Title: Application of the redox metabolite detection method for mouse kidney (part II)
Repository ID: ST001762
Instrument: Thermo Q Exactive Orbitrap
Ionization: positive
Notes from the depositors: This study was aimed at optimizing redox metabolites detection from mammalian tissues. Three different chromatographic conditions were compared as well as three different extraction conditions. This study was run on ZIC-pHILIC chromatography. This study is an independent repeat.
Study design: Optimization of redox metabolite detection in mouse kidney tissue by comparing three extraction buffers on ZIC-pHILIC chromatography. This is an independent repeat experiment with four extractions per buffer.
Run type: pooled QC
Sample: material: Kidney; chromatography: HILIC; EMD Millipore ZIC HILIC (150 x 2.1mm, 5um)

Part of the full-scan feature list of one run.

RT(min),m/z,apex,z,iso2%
20.43,608.752,4.2e4,-,-
20.46,218.866,1.7e5,-,-
20.48,422.750,6.2e4,-,-
20.48,682.665,6.1e4,-,-
20.48,658.614,4.1e4,-,-
20.48,313.310,3.5e4,-,-
20.51,542.691,8.0e4,-,-
20.51,418.757,5.3e4,-,-
20.51,646.708,5.1e4,-,-
20.51,820.576,3.3e4,-,-
20.53,522.708,3.7e4,-,-
20.53,759.222,3.2e4,-,-
20.56,276.831,3.3e5,-,-
20.56,260.857,2.0e5,-,-
20.56,760.639,6.2e4,-,-
20.56,470.701,5.0e4,-,-
20.56,678.656,3.6e4,-,-
20.58,360.814,2.0e5,-,-
20.58,198.923,7.9e4,-,-
20.58,560.691,4.6e4,-,-
20.58,234.865,4.3e4,-,-
20.58,576.636,3.5e4,-,-
20.61,316.785,1.8e5,-,-
20.61,138.919,1.4e5,-,-
20.61,370.754,1.2e5,-,-
20.61,400.768,9.0e4,-,-
20.61,438.724,6.0e4,-,-
20.61,600.681,5.0e4,-,-
20.61,640.699,4.8e4,-,-
20.61,578.699,3.7e4,-,-
20.61,590.694,3.5e4,-,-
20.63,354.780,2.8e5,-,-
20.63,376.788,2.8e5,-,-
20.63,398.770,2.4e5,-,-
20.63,460.770,1.8e5,-,-
20.63,622.727,1.7e5,-,-
20.63,436.726,1.4e5,-,-
20.63,560.727,1.3e5,-,-
20.63,234.840,1.2e5,-,-
20.63,243.980,1.2e5,-,-
